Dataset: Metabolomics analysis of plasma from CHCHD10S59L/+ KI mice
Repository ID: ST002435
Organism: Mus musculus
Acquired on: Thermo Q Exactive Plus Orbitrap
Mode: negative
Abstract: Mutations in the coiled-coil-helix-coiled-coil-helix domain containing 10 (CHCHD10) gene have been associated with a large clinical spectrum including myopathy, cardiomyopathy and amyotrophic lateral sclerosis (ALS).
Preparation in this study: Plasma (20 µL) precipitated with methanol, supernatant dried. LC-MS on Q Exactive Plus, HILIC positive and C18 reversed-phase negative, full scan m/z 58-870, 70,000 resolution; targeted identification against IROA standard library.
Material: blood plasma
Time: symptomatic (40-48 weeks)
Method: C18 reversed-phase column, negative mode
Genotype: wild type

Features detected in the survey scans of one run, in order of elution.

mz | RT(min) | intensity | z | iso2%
257.914 | 0.47 | 2.5e5 | - | -
161.893 | 0.47 | 2.1e5 | - | -
262.851 | 0.51 | 5.3e5 | - | -
353.856 | 0.51 | 3.4e5 | 1 | -
100.925 | 0.51 | 2.4e5 | - | -
158.892 | 0.51 | 2.2e5 | - | -
376.784 | 0.51 | 2.1e5 | - | -
216.853 | 0.51 | 4.8e5 | - | -
233.856 | 0.51 | 4.0e5 | - | -
160.892 | 0.51 | 3.3e5 | - | -
342.825 | 0.51 | 3.1e5 | - | -
218.853 | 0.51 | 2.9e5 | - | -
146.923 | 0.52 | 3.1e5 | - | -
161.925 | 0.52 | 2.1e5 | - | -
224.861 | 0.53 | 2.1e5 | - | -
356.831 | 0.54 | 2.8e5 | - | -
241.883 | 0.54 | 2.2e5 | - | -
413.792 | 0.54 | 2.1e5 | - | -
309.857 | 0.54 | 1.1e6 | - | -
239.903 | 0.54 | 8.1e5 | - | -
117.918 | 0.54 | 4.9e5 | - | -
469.782 | 0.54 | 2.5e5 | - | -
208.935 | 0.54 | 2.5e5 | - | -
164.895 | 0.54 | 2.3e5 | - | -
500.785 | 0.55 | 3.4e5 | 1 | -
92.928 | 0.55 | 3.3e5 | - | -
315.864 | 0.55 | 2.1e5 | - | -
116.940 | 0.56 | 2.6e5 | - | -
100.925 | 0.56 | 2.5e5 | - | -
117.918 | 0.56 | 4.6e5 | - | -
203.845 | 0.56 | 1.9e5 | - | -
378.779 | 0.57 | 9.6e5 | - | -
118.932 | 0.57 | 4.7e5 | - | -
259.856 | 0.57 | 4.5e5 | - | -
163.941 | 0.57 | 6.6e5 | - | -
311.852 | 0.57 | 4.6e5 | - | -
287.776 | 0.57 | 2.9e5 | - | -
311.834 | 0.57 | 2.7e5 | - | -
200.858 | 0.57 | 2.2e5 | - | -
145.923 | 0.58 | 3.2e5 | - | -
381.787 | 0.58 | 2.7e5 | 1 | -
205.935 | 0.58 | 5.6e5 | 1 | -
192.928 | 0.58 | 5.0e5 | - | -
236.930 | 0.58 | 4.4e5 | - | -
285.909 | 0.58 | 3.3e5 | - | -
116.914 | 0.58 | 2.8e5 | - | -
189.850 | 0.59 | 4.9e5 | - | -
441.787 | 0.59 | 2.0e5 | - | -
350.859 | 0.59 | 4.7e5 | - | -
217.861 | 0.59 | 3.9e5 | - | -
233.947 | 0.59 | 2.6e5 | - | -
187.850 | 0.59 | 1.9e5 | - | -
278.854 | 0.60 | 7.0e5 | - | -
117.918 | 0.60 | 4.7e5 | - | -
119.034 | 0.60 | 3.9e5 | - | -
251.822 | 0.60 | 2.7e5 | - | -
61.987 | 0.60 | 2.2e5 | - | -
105.935 | 0.60 | 2.2e5 | - | -
233.931 | 0.60 | 7.3e5 | - | -
324.859 | 0.60 | 6.0e5 | 1 | -
194.924 | 0.60 | 2.3e5 | - | -
100.932 | 0.60 | 2.1e5 | - | -
87.924 | 0.62 | 2.4e5 | - | -
117.918 | 0.62 | 4.9e5 | - | -
205.861 | 0.62 | 2.4e5 | - | -
104.927 | 0.63 | 2.7e5 | - | -
237.930 | 0.63 | 2.2e5 | - | -
291.884 | 0.65 | 9.0e5 | 1 | -
466.834 | 0.65 | 3.0e5 | 1 | -
391.810 | 0.65 | 2.6e5 | 1 | -
246.887 | 0.65 | 1.2e6 | - | -
230.909 | 0.65 | 7.4e5 | - | -
347.837 | 0.65 | 3.3e5 | 1 | 17
405.865 | 0.65 | 3.2e5 | 1 | -
482.812 | 0.65 | 3.1e5 | - | -
306.910 | 0.65 | 3.1e5 | - | -
322.887 | 0.65 | 3.0e5 | - | -
116.940 | 0.65 | 2.6e5 | - | -
114.987 | 0.65 | 2.5e5 | - | -
184.903 | 0.65 | 1.9e5 | - | -
200.880 | 0.65 | 1.9e5 | - | -
130.983 | 0.66 | 9.0e5 | 1 | 14
146.960 | 0.66 | 8.7e5 | - | -
272.959 | 0.66 | 8.1e5 | 1 | 27
304.915 | 0.66 | 6.3e5 | - | -
159.978 | 0.66 | 6.3e5 | 1 | -
164.926 | 0.66 | 4.0e5 | - | -
148.949 | 0.66 | 2.7e5 | - | -
225.897 | 0.66 | 1.0e6 | - | -
215.868 | 0.66 | 7.1e5 | - | -
197.902 | 0.66 | 5.3e5 | - | -
217.865 | 0.66 | 4.7e5 | - | -
227.894 | 0.66 | 3.3e5 | - | -
157.862 | 0.66 | 2.8e5 | - | -
205.839 | 0.66 | 2.7e5 | - | -
207.836 | 0.66 | 2.6e5 | - | -
113.925 | 0.66 | 1.0e6 | - | -
179.936 | 0.66 | 7.5e5 | - | -
173.925 | 0.66 | 7.4e5 | - | -
329.839 | 0.66 | 6.4e5 | 1 | -
420.842 | 0.66 | 5.7e5 | 1 | -
132.867 | 0.66 | 4.8e5 | - | -
343.894 | 0.66 | 4.4e5 | - | -
359.872 | 0.66 | 4.2e5 | - | -
268.869 | 0.66 | 3.8e5 | - | -
427.859 | 0.66 | 3.7e5 | - | -
256.847 | 0.66 | 3.4e5 | - | -
356.924 | 0.66 | 3.3e5 | - | -
320.879 | 0.66 | 2.2e5 | - | -
134.864 | 0.66 | 2.2e5 | - | -
312.836 | 0.66 | 2.0e5 | - | -
411.882 | 0.67 | 4.3e5 | - | -
488.829 | 0.67 | 4.2e5 | 1 | -
397.826 | 0.67 | 3.5e5 | - | -
556.817 | 0.67 | 3.4e5 | - | -
495.847 | 0.67 | 3.1e5 | - | -
303.914 | 0.67 | 2.5e5 | - | -
260.917 | 0.67 | 2.1e5 | - | -
336.856 | 0.67 | 2.1e5 | - | -
479.869 | 0.67 | 2.0e5 | - | -
424.912 | 0.67 | 2.0e5 | - | -
563.834 | 0.67 | 1.9e5 | - | -
184.915 | 0.67 | 1.1e6 | - | -
446.906 | 0.67 | 1.1e6 | 1 | -
439.889 | 0.67 | 1.0e6 | 1 | -
433.876 | 0.67 | 1.0e6 | - | -
514.894 | 0.67 | 1.0e6 | 1 | -
132.922 | 0.67 | 9.5e5 | - | -
342.873 | 0.67 | 9.2e5 | 1 | -
430.929 | 0.67 | 8.7e5 | 1 | 13
501.863 | 0.67 | 7.9e5 | 1 | -
396.891 | 0.67 | 7.7e5 | - | -
498.917 | 0.67 | 6.2e5 | 1 | 12
410.861 | 0.67 | 6.2e5 | 1 | -
394.891 | 0.67 | 5.8e5 | - | -
297.901 | 0.67 | 5.5e5 | - | -
102.956 | 0.67 | 5.5e5 | - | -
328.904 | 0.67 | 5.0e5 | - | -
274.886 | 0.67 | 4.5e5 | - | -
238.932 | 0.67 | 4.3e5 | - | -
575.864 | 0.67 | 3.7e5 | 1 | -
320.891 | 0.67 | 3.5e5 | - | -
464.879 | 0.67 | 3.0e5 | - | -
157.011 | 0.67 | 2.8e5 | - | -
343.906 | 0.67 | 2.6e5 | - | -
252.904 | 0.67 | 2.6e5 | - | -
462.880 | 0.67 | 2.6e5 | - | -
624.805 | 0.67 | 2.5e5 | - | -
326.904 | 0.67 | 2.5e5 | - | -
398.887 | 0.67 | 2.5e5 | - | -
600.854 | 0.67 | 2.4e5 | - | -
104.953 | 0.67 | 2.2e5 | - | -
330.900 | 0.67 | 2.0e5 | - | -
582.881 | 0.68 | 9.6e5 | 1 | -
507.876 | 0.68 | 7.6e5 | 1 | -
650.868 | 0.68 | 7.0e5 | 1 | -
566.904 | 0.68 | 5.4e5 | 1 | 15
718.856 | 0.68 | 5.1e5 | - | -
306.920 | 0.68 | 4.7e5 | - | -
478.848 | 0.68 | 4.4e5 | 1 | -
569.851 | 0.68 | 4.1e5 | - | -
634.892 | 0.68 | 4.1e5 | 1 | -
546.836 | 0.68 | 3.6e5 | - | -
637.838 | 0.68 | 3.1e5 | - | -
786.843 | 0.68 | 3.0e5 | - | -
374.907 | 0.68 | 3.0e5 | - | -
702.879 | 0.68 | 3.0e5 | - | -
442.895 | 0.68 | 2.9e5 | - | -
614.824 | 0.68 | 2.6e5 | - | -
510.882 | 0.68 | 2.4e5 | - | -
530.868 | 0.68 | 2.4e5 | - | -
643.852 | 0.68 | 2.4e5 | 1 | -
770.867 | 0.68 | 2.2e5 | - | -
854.832 | 0.68 | 2.1e5 | - | -
711.839 | 0.68 | 2.1e5 | - | -
666.842 | 0.68 | 2.1e5 | - | -
532.867 | 0.68 | 2.0e5 | - | -
578.870 | 0.68 | 2.1e5 | - | -
823.846 | 0.69 | 2.4e5 | - | -
789.851 | 0.69 | 2.1e5 | - | -
682.812 | 0.69 | 2.0e5 | - | -
734.830 | 0.69 | 2.2e5 | - | -
553.024 | 0.69 | 2.1e5 | - | -
797.839 | 0.70 | 2.2e5 | - | -
857.840 | 0.70 | 2.1e5 | - | -
763.845 | 0.70 | 2.1e5 | - | -
598.855 | 0.70 | 2.5e5 | - | -
755.858 | 0.70 | 2.3e5 | - | -
113.016 | 0.71 | 2.2e5 | - | -
839.819 | 0.71 | 2.1e5 | - | -
658.891 | 0.71 | 6.6e5 | - | -
810.836 | 0.71 | 5.6e5 | - | -
776.887 | 0.71 | 3.0e5 | - | -
784.874 | 0.71 | 2.4e5 | - | -
349.061 | 0.71 | 2.0e5 | - | -
793.363 | 0.72 | 5.1e5 | - | -
861.350 | 0.72 | 3.9e5 | - | -
213.085 | 0.72 | 2.5e5 | - | -
114.989 | 0.72 | 9.6e5 | - | -
827.357 | 0.73 | 4.7e5 | - | -
